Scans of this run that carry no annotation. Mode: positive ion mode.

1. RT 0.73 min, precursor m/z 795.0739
BEGIN PEAKS
(174.0570,11%)
(622.0239,12%)
(644.0139,100%)
(645.0117,22%)
END PEAKS

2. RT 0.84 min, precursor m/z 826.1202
BEGIN PEAKS
(188.0698,43%)
(189.0738,5%)
(205.0967,11%)
(622.0281,100%)
(623.0322,14%)
END PEAKS

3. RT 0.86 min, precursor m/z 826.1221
BEGIN PEAKS
(188.0697,46%)
(189.0735,6%)
(205.0970,15%)
(622.0293,100%)
(623.0311,12%)
END PEAKS

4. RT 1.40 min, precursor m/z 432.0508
BEGIN PEAKS
(256.0158,100%)
(257.0161,16%)
(258.0133,75%)
END PEAKS

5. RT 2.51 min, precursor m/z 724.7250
BEGIN PEAKS
(83.0489,9%)
(100.0753,74%)
(100.1110,75%)
(118.0845,19%)
(126.0905,13%)
(127.0376,9%)
(144.1013,100%)
(145.1054,10%)
(185.1292,19%)
(215.0717,5%)
(240.0649,13%)
(242.0791,9%)
(286.0711,5%)
(299.1709,22%)
(303.0974,16%)
(329.0742,18%)
(330.0805,5%)
(360.1203,8%)
END PEAKS

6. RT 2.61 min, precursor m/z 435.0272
BEGIN PEAKS
(111.0811,4%)
(126.0122,5%)
(211.9785,5%)
(229.0041,14%)
(231.0013,14%)
(253.1397,4%)
(256.9983,100%)
(258.0032,17%)
(258.9952,82%)
(260.0036,6%)
(260.9935,9%)
END PEAKS

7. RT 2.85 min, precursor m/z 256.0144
BEGIN PEAKS
(151.0182,3%)
(156.9598,7%)
(158.9759,7%)
(165.0220,4%)
(166.0287,11%)
(171.9722,8%)
(173.9676,3%)
(173.9860,4%)
(183.9723,6%)
(185.9655,4%)
(185.9859,4%)
(186.9833,10%)
(188.9798,7%)
(210.9827,16%)
(212.9805,8%)
(220.0404,8%)
(229.0054,3%)
(256.0149,100%)
END PEAKS

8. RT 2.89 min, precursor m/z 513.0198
BEGIN PEAKS
(256.0146,100%)
(257.0176,14%)
(258.0125,65%)
(259.0126,5%)
(260.0088,7%)
END PEAKS

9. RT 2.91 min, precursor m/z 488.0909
BEGIN PEAKS
(125.9658,34%)
(126.0120,4%)
(129.1055,7%)
(213.0325,5%)
(221.0042,12%)
(227.0197,5%)
(233.0947,10%)
(239.0121,100%)
(240.0161,10%)
(252.9846,8%)
(253.9878,7%)
(258.0085,7%)
(365.0196,5%)
(366.0365,5%)
END PEAKS

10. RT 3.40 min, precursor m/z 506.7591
BEGIN PEAKS
(84.0780,11%)
(102.0536,12%)
(104.0522,10%)
(129.1018,100%)
(130.1036,7%)
(173.0924,10%)
(185.0929,9%)
(197.1264,7%)
(201.0856,15%)
(209.0914,11%)
(213.0888,31%)
(215.1390,33%)
(216.1359,17%)
(226.1206,28%)
(240.1337,22%)
(244.1295,17%)
(260.1960,13%)
(344.1269,8%)
END PEAKS

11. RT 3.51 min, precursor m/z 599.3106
BEGIN PEAKS
(110.0713,30%)
(127.0806,10%)
(136.0725,7%)
(143.1190,20%)
(155.0806,15%)
(166.0851,6%)
(181.1001,7%)
(213.0902,21%)
(263.1389,38%)
(264.1451,7%)
(310.1394,12%)
(352.1234,7%)
(382.1888,7%)
(409.1976,8%)
(421.1848,6%)
(464.2002,9%)
(492.2175,9%)
(599.3048,100%)
END PEAKS

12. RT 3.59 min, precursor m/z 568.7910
BEGIN PEAKS
(110.0710,100%)
(136.0764,22%)
(155.0819,50%)
(185.0905,46%)
(213.0858,56%)
(227.1124,70%)
(244.1378,51%)
(263.1388,97%)
(310.1411,33%)
(352.1234,23%)
(355.1712,33%)
(372.1936,31%)
(421.1811,31%)
(457.2922,24%)
(492.2253,24%)
(514.3062,33%)
(542.3032,55%)
(543.2983,26%)
END PEAKS

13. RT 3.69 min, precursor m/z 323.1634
BEGIN PEAKS
(82.0642,5%)
(91.0534,5%)
(93.0660,4%)
(103.0511,34%)
(119.0468,22%)
(122.0963,5%)
(129.0663,6%)
(131.0472,48%)
(132.0372,4%)
(135.0557,6%)
(150.0892,23%)
(154.0830,7%)
(168.1004,87%)
(169.0987,12%)
(182.1159,100%)
(183.1165,14%)
(186.1126,16%)
(200.1304,13%)
END PEAKS

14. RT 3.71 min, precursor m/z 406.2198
BEGIN PEAKS
(110.0695,6%)
(129.0627,6%)
(147.0811,8%)
(148.0874,67%)
(195.0752,6%)
(197.0325,8%)
(200.0366,92%)
(225.1658,5%)
(226.0956,5%)
(228.0673,100%)
(231.0423,6%)
(251.0816,6%)
(254.0361,6%)
(271.1093,28%)
(277.0941,5%)
(382.1902,6%)
END PEAKS

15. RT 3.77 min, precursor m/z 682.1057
BEGIN PEAKS
(110.0708,54%)
(127.0855,20%)
(155.0809,72%)
(213.0875,30%)
(214.0830,12%)
(254.1476,46%)
(263.1370,100%)
(264.1388,15%)
(310.1379,22%)
(350.1492,25%)
(372.1682,12%)
(400.2016,14%)
(415.2186,12%)
(421.1818,12%)
(464.2162,17%)
(492.2226,14%)
(622.0311,45%)
(655.2896,12%)
END PEAKS

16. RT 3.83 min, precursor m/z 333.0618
BEGIN PEAKS
(197.0680,6%)
(199.0872,9%)
(209.1023,6%)
(211.0874,7%)
(212.0937,22%)
(213.1024,28%)
(225.0659,15%)
(226.0726,42%)
(227.0793,11%)
(227.1140,10%)
(229.0944,13%)
(240.0890,13%)
(241.0968,100%)
(242.0996,16%)
(255.1123,26%)
(256.1189,6%)
(283.1066,32%)
(333.0606,10%)
END PEAKS

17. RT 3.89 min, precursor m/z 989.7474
BEGIN PEAKS
(110.0723,28%)
(155.0818,18%)
(166.0572,8%)
(263.1383,100%)
(264.1047,8%)
(264.1416,15%)
(280.1247,8%)
(283.1107,9%)
(283.1451,12%)
(301.1200,10%)
(311.1383,18%)
(372.1646,9%)
(382.1757,12%)
(400.1942,11%)
(528.2372,10%)
(563.2699,9%)
(577.2750,11%)
(843.3862,9%)
END PEAKS

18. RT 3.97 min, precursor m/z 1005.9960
BEGIN PEAKS
(110.0695,10%)
(155.0802,17%)
(252.1392,10%)
(263.1388,100%)
(264.1392,11%)
(310.1384,14%)
(367.2318,32%)
(395.2254,35%)
(400.1960,18%)
(464.2131,23%)
(549.3101,10%)
(563.2825,14%)
(731.8329,11%)
(792.3413,9%)
(808.8796,24%)
(809.3881,18%)
(809.8747,9%)
(1005.9958,47%)
END PEAKS

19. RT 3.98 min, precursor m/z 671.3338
BEGIN PEAKS
(110.0710,37%)
(127.0877,26%)
(143.1178,15%)
(155.0799,47%)
(213.0855,15%)
(225.1250,26%)
(252.1390,13%)
(254.1478,15%)
(263.1410,100%)
(310.1429,16%)
(350.1537,16%)
(367.2297,16%)
(381.2130,12%)
(418.2117,15%)
(464.2156,22%)
(492.2251,22%)
(621.2788,12%)
(655.2766,15%)
END PEAKS

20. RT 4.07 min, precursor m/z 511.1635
BEGIN PEAKS
(193.0522,8%)
(211.0658,6%)
(275.0575,21%)
(293.0691,100%)
(294.0764,14%)
(295.0736,4%)
(311.0794,21%)
(312.0843,4%)
END PEAKS

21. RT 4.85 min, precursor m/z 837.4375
BEGIN PEAKS
(120.0816,11%)
(187.1454,34%)
(213.1617,9%)
(215.1392,25%)
(216.1443,6%)
(217.1334,16%)
(245.1264,12%)
(247.1444,6%)
(249.1190,6%)
(254.1609,14%)
(261.1595,6%)
(272.1738,9%)
(277.1184,13%)
(326.1782,8%)
(328.2209,10%)
(343.2083,100%)
(344.2116,19%)
(376.1852,8%)
END PEAKS

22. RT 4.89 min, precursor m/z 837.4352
BEGIN PEAKS
(120.0801,15%)
(159.0919,12%)
(187.1435,29%)
(215.1369,22%)
(216.1431,10%)
(217.1320,7%)
(229.1288,6%)
(245.1280,13%)
(254.1613,6%)
(272.1544,5%)
(272.1743,6%)
(277.1183,10%)
(328.2216,16%)
(343.2075,100%)
(344.2096,19%)
(345.2187,5%)
(358.2133,10%)
(427.2936,6%)
END PEAKS

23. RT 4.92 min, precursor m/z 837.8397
BEGIN PEAKS
(120.0818,26%)
(129.1049,10%)
(159.0939,10%)
(187.1456,47%)
(215.1381,25%)
(217.1355,14%)
(219.1471,10%)
(233.1636,8%)
(245.1295,15%)
(254.1608,15%)
(272.1723,10%)
(277.1201,11%)
(328.2227,17%)
(340.1625,6%)
(343.2099,100%)
(344.2038,17%)
(358.2133,6%)
(376.1880,7%)
END PEAKS

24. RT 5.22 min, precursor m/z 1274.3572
BEGIN PEAKS
(101.0694,20%)
(129.1004,38%)
(226.1158,35%)
(230.1119,100%)
(231.1133,13%)
(242.1862,14%)
(245.0707,14%)
(247.1374,16%)
(330.1719,14%)
(343.1713,13%)
(354.1749,24%)
(358.1661,84%)
(462.2205,53%)
(463.2194,15%)
(469.1987,17%)
(575.2848,23%)
(761.3853,29%)
(874.4779,26%)
END PEAKS

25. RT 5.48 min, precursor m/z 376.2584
BEGIN PEAKS
(125.0688,6%)
(126.0566,4%)
(208.1449,8%)
(209.1311,30%)
(210.1141,3%)
(210.1329,3%)
(218.1291,13%)
(219.1182,3%)
(262.2560,9%)
(275.1769,14%)
(276.1786,3%)
(292.2057,38%)
(293.1907,18%)
(294.1995,3%)
(302.1889,38%)
(303.1928,8%)
(358.2543,3%)
(376.2621,100%)
END PEAKS

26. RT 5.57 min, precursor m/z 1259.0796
BEGIN PEAKS
(101.0719,5%)
(120.0803,8%)
(129.1010,8%)
(136.0745,15%)
(147.0737,10%)
(169.0989,7%)
(248.1227,35%)
(252.1352,5%)
(270.1465,15%)
(283.1402,5%)
(398.2002,8%)
(416.2137,100%)
(417.2165,22%)
(440.2091,18%)
(526.2634,6%)
(544.2680,5%)
(684.3230,5%)
(702.3433,5%)
END PEAKS

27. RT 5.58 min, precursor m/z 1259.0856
BEGIN PEAKS
(120.0792,22%)
(129.0997,18%)
(130.0460,6%)
(136.0768,23%)
(147.0768,12%)
(169.0973,10%)
(212.1011,6%)
(230.1113,9%)
(247.1467,7%)
(248.1269,35%)
(270.1457,14%)
(398.2072,15%)
(416.2189,100%)
(417.2214,22%)
(440.2158,22%)
(527.2551,7%)
(544.2858,7%)
(702.3561,12%)
END PEAKS

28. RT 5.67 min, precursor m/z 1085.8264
BEGIN PEAKS
(84.0412,13%)
(120.0811,49%)
(129.1018,23%)
(130.1066,12%)
(136.0739,71%)
(169.0985,44%)
(216.0945,27%)
(223.1075,13%)
(233.1681,12%)
(234.1265,17%)
(248.1232,15%)
(270.1438,19%)
(288.1558,100%)
(289.1566,26%)
(297.1542,13%)
(398.1724,15%)
(416.2067,39%)
(440.2132,41%)
END PEAKS

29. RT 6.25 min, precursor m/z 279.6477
BEGIN PEAKS
(104.1071,29%)
(118.9197,7%)
(124.9995,47%)
(136.9288,15%)
(154.9395,9%)
(162.9457,11%)
(166.0621,7%)
(172.9528,21%)
(180.9582,7%)
(181.0229,11%)
(184.0722,100%)
(185.0735,8%)
(190.9629,40%)
(198.9688,25%)
(216.9787,31%)
(228.9784,10%)
(240.0973,21%)
(257.1053,7%)
END PEAKS

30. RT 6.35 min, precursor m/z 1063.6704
BEGIN PEAKS
(104.1059,24%)
(184.0725,48%)
(502.3294,5%)
(520.3415,100%)
(521.3452,27%)
(522.3481,4%)
(526.3290,5%)
(542.3238,9%)
(544.3416,97%)
(545.3452,26%)
(546.3472,5%)
END PEAKS

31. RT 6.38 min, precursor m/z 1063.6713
BEGIN PEAKS
(104.1064,41%)
(184.0733,64%)
(185.0749,4%)
(483.2495,23%)
(484.2500,7%)
(502.3281,5%)
(520.3408,100%)
(521.3456,25%)
(522.3485,5%)
(526.3294,5%)
(542.3221,48%)
(543.3268,15%)
(544.3400,85%)
(545.3440,26%)
(546.3455,6%)
(1063.6685,11%)
END PEAKS

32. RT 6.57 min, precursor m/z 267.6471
BEGIN PEAKS
(104.1063,60%)
(112.9883,17%)
(118.9200,13%)
(124.9990,26%)
(130.9982,22%)
(136.9296,33%)
(149.0119,19%)
(154.9392,24%)
(162.9429,14%)
(167.0242,9%)
(172.9502,21%)
(180.9565,11%)
(184.0730,100%)
(190.9615,96%)
(198.9669,35%)
(205.9496,7%)
(216.9784,74%)
(228.9813,18%)
END PEAKS

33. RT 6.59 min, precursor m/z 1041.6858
BEGIN PEAKS
(104.1063,24%)
(184.0729,49%)
(478.3297,6%)
(496.3387,100%)
(497.3423,24%)
(528.3441,5%)
(546.3546,95%)
(547.3580,27%)
(548.3608,5%)
(1041.6887,18%)
END PEAKS

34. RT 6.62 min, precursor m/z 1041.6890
BEGIN PEAKS
(104.1066,40%)
(146.9806,5%)
(184.0727,100%)
(185.0778,6%)
(459.2504,18%)
(478.3356,6%)
(485.2668,13%)
(496.3372,81%)
(497.3419,15%)
(518.3247,37%)
(519.3245,14%)
(522.3588,33%)
(523.3624,7%)
(544.3392,20%)
(545.3405,14%)
(546.3544,66%)
(547.3600,21%)
(1041.6909,14%)
END PEAKS

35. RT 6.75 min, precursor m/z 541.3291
BEGIN PEAKS
(104.1061,58%)
(146.9814,20%)
(184.0722,13%)
(216.9776,6%)
(240.1006,5%)
(339.2217,6%)
(339.2888,25%)
(340.2914,5%)
(475.2108,9%)
(485.2618,100%)
(486.2666,9%)
(504.3470,12%)
(505.3438,5%)
END PEAKS

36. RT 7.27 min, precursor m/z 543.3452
BEGIN PEAKS
(104.1060,49%)
(146.9814,18%)
(184.0725,10%)
(216.9788,5%)
(240.0975,5%)
(299.0629,11%)
(300.0589,5%)
(341.3029,26%)
(477.2285,4%)
(487.2787,100%)
(488.2868,7%)
(506.3583,9%)
END PEAKS

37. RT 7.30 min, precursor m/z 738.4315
BEGIN PEAKS
(77.0057,9%)
(104.1059,8%)
(133.0846,13%)
(145.0691,21%)
(147.0468,100%)
(148.0473,16%)
(165.0566,8%)
(184.0722,23%)
(189.0939,15%)
(191.0732,58%)
(233.1237,12%)
(235.1039,18%)
(239.0960,42%)
(240.0913,16%)
(241.0945,8%)
(265.1093,9%)
(541.3079,14%)
(577.5172,8%)
END PEAKS

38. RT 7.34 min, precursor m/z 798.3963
BEGIN PEAKS
(89.0592,4%)
(133.0866,9%)
(147.0475,5%)
(177.1127,5%)
(184.0741,28%)
(191.0726,4%)
(281.0518,14%)
(282.0535,5%)
(299.0616,100%)
(300.0630,23%)
(301.0606,14%)
END PEAKS

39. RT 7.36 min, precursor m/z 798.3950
BEGIN PEAKS
(101.0606,7%)
(133.0877,15%)
(143.1107,5%)
(147.0460,14%)
(147.1009,7%)
(177.1141,6%)
(184.0740,52%)
(185.0772,5%)
(191.0690,4%)
(195.0493,4%)
(281.0477,11%)
(299.0065,5%)
(299.0607,100%)
(300.0660,18%)
(301.0604,10%)
(323.0985,5%)
(325.0608,5%)
END PEAKS

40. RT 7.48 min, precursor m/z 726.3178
BEGIN PEAKS
(91.0548,5%)
(125.9612,5%)
(133.0842,6%)
(133.0998,6%)
(147.0446,7%)
(147.1178,5%)
(184.0728,100%)
(203.1831,5%)
(220.9989,5%)
(239.0106,61%)
(269.2208,5%)
(279.2678,6%)
(313.2716,10%)
(361.2709,35%)
(362.2759,16%)
(364.2557,9%)
(377.2659,7%)
(396.0427,8%)
END PEAKS

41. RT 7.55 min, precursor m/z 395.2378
BEGIN PEAKS
(93.0706,1%)
(98.9851,2%)
(147.1176,2%)
(155.0054,4%)
(184.0711,8%)
(267.1642,1%)
(279.0859,1%)
(285.1763,2%)
(303.1828,12%)
(304.1852,1%)
(311.2971,7%)
(312.2940,3%)
(313.3058,2%)
(335.1943,1%)
(336.1468,2%)
(339.1795,2%)
(395.2393,100%)
END PEAKS

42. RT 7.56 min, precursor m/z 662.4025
BEGIN PEAKS
(158.0789,9%)
(161.1329,8%)
(184.0725,15%)
(185.0956,17%)
(201.1631,14%)
(203.1432,9%)
(211.1448,9%)
(215.1803,17%)
(229.1591,14%)
(243.1724,9%)
(252.1540,8%)
(257.1886,7%)
(321.2552,22%)
(339.2658,55%)
(340.2685,13%)
(414.2978,100%)
(415.3016,22%)
(416.3000,7%)
END PEAKS

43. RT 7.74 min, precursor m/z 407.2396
BEGIN PEAKS
(86.0897,3%)
(91.0547,3%)
(109.1049,5%)
(124.9943,6%)
(157.1116,3%)
(177.1267,3%)
(181.1113,3%)
(184.0730,44%)
(185.0733,3%)
(186.0773,2%)
(262.2551,8%)
(264.2690,6%)
(407.2384,100%)
END PEAKS

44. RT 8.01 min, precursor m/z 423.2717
BEGIN PEAKS
(86.0967,3%)
(91.0520,3%)
(95.0867,3%)
(107.0828,4%)
(163.0194,11%)
(184.0733,15%)
(185.0778,4%)
(191.0049,3%)
(198.0797,5%)
(255.0877,4%)
(274.2133,3%)
(313.2011,5%)
(343.1915,4%)
(367.1426,4%)
(367.1917,34%)
(368.1981,9%)
(423.2659,100%)
END PEAKS

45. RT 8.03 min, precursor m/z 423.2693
BEGIN PEAKS
(86.0974,6%)
(95.0831,4%)
(104.1062,4%)
(119.0843,5%)
(133.0983,4%)
(163.0155,6%)
(173.0049,4%)
(184.0738,20%)
(191.0297,4%)
(203.1782,4%)
(225.0749,4%)
(283.2639,4%)
(331.2128,4%)
(349.2113,6%)
(367.1971,48%)
(368.1931,10%)
(369.2140,5%)
(423.2719,100%)
END PEAKS

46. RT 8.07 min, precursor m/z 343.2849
BEGIN PEAKS
(82.0685,8%)
(86.0958,9%)
(96.0835,7%)
(110.0948,5%)
(124.9988,17%)
(147.0087,5%)
(184.0717,100%)
(185.0720,8%)
(264.2686,47%)
(265.2679,10%)
END PEAKS

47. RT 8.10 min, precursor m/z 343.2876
BEGIN PEAKS
(86.0939,7%)
(125.0004,15%)
(184.0735,100%)
(185.0736,12%)
(264.2668,33%)
(265.2690,13%)
END PEAKS

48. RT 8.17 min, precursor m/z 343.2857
BEGIN PEAKS
(86.0974,5%)
(98.9840,5%)
(124.9988,29%)
(184.0731,100%)
(256.2634,5%)
(264.2679,60%)
(265.2694,7%)
END PEAKS

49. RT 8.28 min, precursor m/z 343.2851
BEGIN PEAKS
(86.0957,8%)
(98.9812,5%)
(124.9983,31%)
(184.0729,100%)
(185.0778,11%)
(264.2694,40%)
(265.2725,8%)
END PEAKS

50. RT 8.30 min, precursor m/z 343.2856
BEGIN PEAKS
(86.0985,8%)
(124.9993,23%)
(184.0732,100%)
(185.0746,6%)
(262.2488,7%)
(264.2664,38%)
(265.2686,7%)
END PEAKS

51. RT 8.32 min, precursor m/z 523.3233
BEGIN PEAKS
(104.1073,3%)
(184.0739,60%)
(185.0752,5%)
(467.2603,6%)
(523.3227,100%)
END PEAKS

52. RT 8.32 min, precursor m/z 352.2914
BEGIN PEAKS
(124.9986,19%)
(184.0727,100%)
(185.0770,4%)
(262.2541,11%)
(264.2674,42%)
(265.2718,7%)
END PEAKS

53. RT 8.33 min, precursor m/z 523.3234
BEGIN PEAKS
(104.1075,4%)
(135.1149,3%)
(184.0737,66%)
(185.0771,8%)
(265.2751,3%)
(275.9941,3%)
(467.2621,5%)
(521.3052,4%)
(523.3228,100%)
END PEAKS

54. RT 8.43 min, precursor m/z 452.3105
BEGIN PEAKS
(109.1028,6%)
(123.1117,6%)
(139.1144,6%)
(161.1321,5%)
(165.1707,6%)
(173.1411,5%)
(184.0752,15%)
(184.9552,9%)
(186.9502,10%)
(187.0380,6%)
(189.1662,6%)
(309.2813,100%)
(310.2825,25%)
(333.1492,5%)
(403.3491,5%)
END PEAKS

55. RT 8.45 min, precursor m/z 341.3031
BEGIN PEAKS
(91.0449,4%)
(95.0824,6%)
(97.1038,5%)
(98.9805,6%)
(109.0880,7%)
(109.0995,8%)
(111.0723,4%)
(124.9989,28%)
(184.0721,100%)
(185.0723,5%)
(262.1536,4%)
(262.2505,20%)
(264.2687,32%)
(284.2965,7%)
(341.3001,15%)
END PEAKS

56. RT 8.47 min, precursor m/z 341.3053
BEGIN PEAKS
(124.9987,18%)
(184.0715,100%)
(185.0743,4%)
(262.2516,23%)
(263.2597,6%)
(264.2691,31%)
(265.2724,6%)
END PEAKS

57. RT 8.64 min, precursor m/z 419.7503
BEGIN PEAKS
(86.0935,18%)
(124.9975,55%)
(142.9781,19%)
(157.0106,16%)
(163.0161,70%)
(167.0021,19%)
(168.9911,14%)
(169.0142,17%)
(176.9884,22%)
(181.0259,34%)
(183.0340,18%)
(184.0732,100%)
(185.0165,14%)
(189.0070,31%)
(201.0048,16%)
(205.0201,15%)
(209.0089,16%)
(311.2952,18%)
END PEAKS

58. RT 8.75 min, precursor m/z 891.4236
BEGIN PEAKS
(131.9905,3%)
(139.0428,3%)
(145.0652,10%)
(147.0467,8%)
(149.0425,8%)
(166.0605,4%)
(167.0553,4%)
(177.1128,3%)
(184.0759,22%)
(189.0964,4%)
(191.0753,7%)
(230.9960,4%)
(279.1325,4%)
(285.0048,6%)
(299.0681,3%)
(888.4720,4%)
(891.4232,100%)
END PEAKS

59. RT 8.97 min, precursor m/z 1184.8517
BEGIN PEAKS
(146.9792,7%)
(147.0450,4%)
(184.0727,100%)
(185.0739,6%)
(621.4871,14%)
(622.4887,5%)
(745.4725,14%)
(746.4805,6%)
(782.5709,24%)
(783.5696,8%)
(804.5463,25%)
(805.5506,17%)
(806.5637,8%)
END PEAKS

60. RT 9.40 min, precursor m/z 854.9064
BEGIN PEAKS
(133.0844,5%)
(145.0668,6%)
(147.0472,13%)
(149.0443,6%)
(177.1103,7%)
(184.0728,100%)
(185.0746,8%)
(191.0735,6%)
(235.0988,5%)
(305.9810,19%)
(657.3636,4%)
(854.9029,8%)
END PEAKS

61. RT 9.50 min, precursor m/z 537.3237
BEGIN PEAKS
(85.1055,4%)
(147.1164,9%)
(253.0427,65%)
(254.0520,10%)
(271.0541,6%)
(282.2760,43%)
(283.2849,14%)
(289.1830,4%)
(309.1047,100%)
(310.1071,11%)
(363.1740,5%)
(365.1655,95%)
(366.1758,13%)
(383.1744,10%)
(421.2245,11%)
(423.2426,4%)
(499.2790,7%)
(500.2736,4%)
END PEAKS

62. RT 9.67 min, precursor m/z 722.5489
BEGIN PEAKS
(146.9762,5%)
(184.0722,89%)
(185.0715,4%)
(362.2740,4%)
(578.5298,5%)
(722.5535,100%)
END PEAKS

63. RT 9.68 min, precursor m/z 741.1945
BEGIN PEAKS
(149.0451,21%)
(167.0558,52%)
(184.0713,24%)
(225.0452,32%)
(239.0980,44%)
(281.0545,12%)
(299.0640,100%)
(300.0667,19%)
(301.0671,14%)
(313.2752,16%)
(344.9803,20%)
(355.0677,19%)
(359.0296,56%)
(360.0298,19%)
(361.0297,16%)
(415.0366,28%)
(599.5089,30%)
(600.4921,16%)
END PEAKS

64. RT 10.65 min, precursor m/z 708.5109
BEGIN PEAKS
(439.2032,15%)
(495.2658,90%)
(496.2670,32%)
(497.2744,6%)
(551.2137,5%)
(551.3266,100%)
(552.3303,38%)
(553.3328,7%)
(607.3925,74%)
(608.3944,37%)
(609.3986,11%)
(610.4104,5%)
(639.5012,10%)
(640.5035,7%)
(641.4907,4%)
(663.4507,52%)
(664.4477,14%)
(665.4754,4%)
END PEAKS

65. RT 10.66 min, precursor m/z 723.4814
BEGIN PEAKS
(439.2009,8%)
(495.2643,48%)
(496.2662,10%)
(551.3258,45%)
(552.3314,20%)
(607.3893,37%)
(608.3920,20%)
(663.4529,21%)
(664.4520,10%)
(685.3531,7%)
(685.4343,100%)
(686.4399,21%)
END PEAKS

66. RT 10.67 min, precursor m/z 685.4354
BEGIN PEAKS
(685.2382,1%)
(685.4346,100%)
END PEAKS

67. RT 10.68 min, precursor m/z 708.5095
BEGIN PEAKS
(439.1689,6%)
(439.2026,17%)
(440.2080,6%)
(495.2099,10%)
(495.2646,100%)
(496.2689,27%)
(497.2700,5%)
(551.3265,99%)
(552.3345,32%)
(553.3455,5%)
(607.3907,66%)
(608.3899,23%)
(609.3932,7%)
(639.4941,4%)
(663.4510,45%)
(664.4567,23%)
(665.4491,5%)
END PEAKS

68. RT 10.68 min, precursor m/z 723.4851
BEGIN PEAKS
(439.2008,15%)
(495.2667,55%)
(496.2677,18%)
(497.2662,5%)
(551.3279,57%)
(552.3303,19%)
(607.3933,31%)
(608.3965,18%)
(663.4524,23%)
(664.4568,14%)
(685.4354,100%)
(686.4387,25%)
END PEAKS

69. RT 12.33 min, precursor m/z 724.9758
BEGIN PEAKS
(582.0173,14%)
(602.0251,6%)
(637.9555,7%)
(639.9587,6%)
(663.9443,4%)
(681.9532,20%)
(682.9511,4%)
(683.9495,29%)
(684.9557,5%)
(685.9465,11%)
(701.9608,100%)
(702.9636,20%)
(703.9626,51%)
(704.9788,5%)
(711.9593,29%)
(713.9620,7%)
(724.9701,5%)
END PEAKS

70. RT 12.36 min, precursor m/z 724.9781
BEGIN PEAKS
(582.0178,13%)
(602.0236,11%)
(661.9506,5%)
(663.9412,7%)
(681.9634,21%)
(683.9517,27%)
(685.9531,10%)
(701.9634,100%)
(702.9650,22%)
(703.9620,51%)
(704.9672,5%)
(711.9629,18%)
(712.9653,6%)
(713.9520,6%)
(724.9807,5%)
END PEAKS

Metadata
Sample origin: Homo sapiens
Instrument: maXis
Material: plasma
Title: S aureus infection biomarkers
Tags: GNPS, Metabolomics, plasma, human
